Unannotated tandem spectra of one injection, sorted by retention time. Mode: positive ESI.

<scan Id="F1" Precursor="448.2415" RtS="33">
<mz>59.0634 60.0647 60.0817 105.0701 121.0656 133.0641 135.0795 173.0797 267.1167 279.1213 297.1344 387.1761 388.1859 389.1851 413.1792 413.2020 431.2008 448.2423</mz>
<rel>7 2 1 9 3 10 1 2 2 3 13 6 2 4 5 1 29 100</rel>
</scan>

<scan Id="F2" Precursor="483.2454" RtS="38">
<mz>69.0473 97.0792 119.0854 135.0800 281.1350 281.1501 295.1170 378.9578 415.2092 483.2464</mz>
<rel>23 5 9 2 1 3 3 5 24 100</rel>
</scan>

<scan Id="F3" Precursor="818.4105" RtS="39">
<mz>119.0853 281.1385 387.1779 404.2044 415.2088 432.2367 818.4067</mz>
<rel>12 6 29 16 100 58 37</rel>
</scan>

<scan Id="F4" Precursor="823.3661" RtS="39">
<mz>409.1625 437.1916 823.3635</mz>
<rel>28 100 42</rel>
</scan>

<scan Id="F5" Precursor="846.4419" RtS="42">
<mz>119.0857 281.1371 415.2114 432.2357 846.4397</mz>
<rel>8 5 100 50 36</rel>
</scan>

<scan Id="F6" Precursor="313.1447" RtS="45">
<mz>59.0640 91.0548 149.0222 168.1452 170.0801 170.1190 192.9847 205.0847 239.0703 242.2029 252.9509 268.2247 271.9329 275.1982 295.2221 296.2299 296.2537 313.1411</mz>
<rel>7 79 100 4 3 5 4 34 14 5 4 3 3 4 7 18 5 45</rel>
</scan>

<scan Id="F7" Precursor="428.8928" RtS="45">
<mz>98.9834 208.9522 318.9179 324.9841 368.9753</mz>
<rel>52 92 100 4 27</rel>
</scan>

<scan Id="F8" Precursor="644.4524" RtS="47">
<mz>230.2465 459.2784</mz>
<rel>100 11</rel>
</scan>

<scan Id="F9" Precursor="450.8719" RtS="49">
<mz>98.9844 208.9514 209.9564 210.9482 211.9523 319.9199 320.9191 321.9233 323.9180 432.8843 433.8868 450.8695</mz>
<rel>11 9 4 9 4 3 7 8 5 5 100 71</rel>
</scan>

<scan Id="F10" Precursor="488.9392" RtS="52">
<mz>59.0630 102.1315 208.9686 338.9712 341.0089 343.9460 366.9579 367.0052 369.0568 384.8752 384.9237 428.9024 428.9258 429.0690 470.9997 472.2534 472.3347 488.9436</mz>
<rel>95 8 4 3 3 5 5 4 7 6 7 10 6 6 6 12 19 100</rel>
</scan>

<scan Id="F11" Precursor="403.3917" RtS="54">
<mz>86.0984 132.1380 272.2583 386.3249 403.3883</mz>
<rel>5 100 21 5 90</rel>
</scan>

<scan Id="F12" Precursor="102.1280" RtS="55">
<mz>58.0683 60.0487 60.0852 74.0982 102.1297</mz>
<rel>9 62 19 4 100</rel>
</scan>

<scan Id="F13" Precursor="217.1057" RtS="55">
<mz>59.0624 97.9933 98.9775 115.9511 137.0636 155.0696 157.0147 157.1180 158.0114 158.0811 173.0750 175.9856 182.0795 199.1023 200.0877 200.1243 200.1391 217.1039</mz>
<rel>15 2 23 3 1 11 7 2 13 1 1 3 3 2 7 5 5 100</rel>
</scan>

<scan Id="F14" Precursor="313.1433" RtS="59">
<mz>91.0551 149.0227 205.0848 212.0938 239.0721 252.9904 271.9394 278.2173 296.2264 313.1452</mz>
<rel>72 100 37 4 6 5 6 6 14 61</rel>
</scan>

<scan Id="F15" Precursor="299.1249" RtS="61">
<mz>57.0732 59.0635 96.9501 114.0522 130.9381 153.0108 180.9761 187.0007 198.1154 239.1347 243.0633 246.2328 281.0652 282.1511 282.1797 282.2599 299.1259</mz>
<rel>4 5 9 4 60 6 6 100 6 4 36 3 3 4 6 4 64</rel>
</scan>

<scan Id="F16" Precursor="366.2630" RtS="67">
<mz>88.1134 201.0452 279.0931 366.2654</mz>
<rel>100 4 24 32</rel>
</scan>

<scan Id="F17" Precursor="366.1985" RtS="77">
<mz>88.1130 201.0471 223.1076 279.0933 279.1601 331.2673 349.2993 366.1979</mz>
<rel>35 8 3 100 3 3 4 39</rel>
</scan>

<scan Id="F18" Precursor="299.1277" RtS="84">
<mz>57.0741 59.0630 96.9515 130.9382 153.0132 156.1012 180.9746 187.0000 236.9319 243.0634 257.9602 281.0477 281.1885 281.2478 282.1594 282.2049 283.0461 299.1234</mz>
<rel>5 7 11 72 5 5 7 100 4 37 6 16 4 7 4 5 8 58</rel>
</scan>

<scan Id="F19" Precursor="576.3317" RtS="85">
<mz>88.1134 300.2820 413.2878 447.2579 479.3966 489.2106 496.4229 516.2271 559.3880 576.3294</mz>
<rel>33 1 2 2 2 1 5 1 5 100</rel>
</scan>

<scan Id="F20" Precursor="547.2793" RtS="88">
<mz>59.0625 71.0888 89.0577 119.0842 121.0634 133.0826 209.1146 291.2270 336.2575 403.2370 404.2383 424.9554 427.0104 442.9615 486.3581 530.3705 545.5128 547.2762</mz>
<rel>14 1 1 2 1 1 1 1 1 3 1 1 1 1 2 8 1 100</rel>
</scan>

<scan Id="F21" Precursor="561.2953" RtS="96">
<mz>59.0634 500.9109 500.9746 501.0086 501.1177 526.3298 544.3290 544.3840 559.4832 561.2948</mz>
<rel>12 1 1 1 2 1 1 1 1 100</rel>
</scan>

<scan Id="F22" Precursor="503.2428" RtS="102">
<mz>105.0689 119.0508 119.0853 249.1123 323.2213 336.8786 338.9633 369.1835 380.9243 380.9511 383.1816 383.2445 397.1645 398.9519 421.2383 443.1393 486.3259 503.2435</mz>
<rel>12 4 12 4 4 8 4 4 5 6 8 7 5 6 8 4 4 100</rel>
</scan>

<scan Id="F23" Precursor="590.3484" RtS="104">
<mz>74.0989 88.1117 135.0599 146.9778 327.2896 383.1561 441.3094 473.2657 477.0534 493.4214 503.2515 528.1960 530.1781 532.3359 555.3591 573.3875 573.4129 590.3475</mz>
<rel>3 24 2 4 6 4 2 17 10 1 3 2 7 45 3 4 2 100</rel>
</scan>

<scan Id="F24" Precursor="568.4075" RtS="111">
<mz>184.0732 492.3449 510.3543 568.4079</mz>
<rel>14 8 100 14</rel>
</scan>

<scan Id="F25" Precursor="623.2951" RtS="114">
<mz>104.1081 251.9567 297.0107 430.1674 448.1784 492.3430 504.2053 507.2495 510.3539 529.3253 563.2764 623.2979</mz>
<rel>7 1 1 1 3 11 3 18 2 1 23 100</rel>
</scan>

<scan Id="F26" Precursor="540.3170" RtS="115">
<mz>104.1091 162.9477 203.0080 262.0891 262.0957 286.9345 327.1948 433.1945 473.2507 480.0383 488.7608 489.2368 492.2728 510.7833 523.3866 532.3267 532.3657 540.3198</mz>
<rel>6 2 9 5 3 3 5 4 7 7 3 4 3 3 3 17 3 100</rel>
</scan>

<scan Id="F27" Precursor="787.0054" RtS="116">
<mz>473.2620 532.3361 787.0107</mz>
<rel>19 100 29</rel>
</scan>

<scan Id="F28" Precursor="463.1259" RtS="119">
<mz>149.0455 167.0529 207.0325 223.0645 225.0426 265.0216 266.9979 281.0520 297.0822 341.0145 342.0177 355.0711 371.1022 429.0909 430.0905 445.1230 446.1195</mz>
<rel>9 3 33 61 3 7 11 100 44 10 12 30 34 4 14 9 20</rel>
</scan>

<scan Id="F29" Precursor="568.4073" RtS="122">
<mz>184.0727 492.3434 510.3546 568.4075</mz>
<rel>10 6 100 20</rel>
</scan>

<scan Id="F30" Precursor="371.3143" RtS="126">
<mz>59.0633 73.0482 88.1144 89.1156 129.0558 147.0637 250.9595 265.0205 266.9997 268.2629 270.1923 281.0480 294.2114 311.0416 336.3236 354.2341 354.3408 355.0688</mz>
<rel>75 16 11 14 32 17 13 9 75 12 9 19 11 11 12 14 16 100</rel>
</scan>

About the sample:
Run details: material: standard lipid mix; run type: standard
Title: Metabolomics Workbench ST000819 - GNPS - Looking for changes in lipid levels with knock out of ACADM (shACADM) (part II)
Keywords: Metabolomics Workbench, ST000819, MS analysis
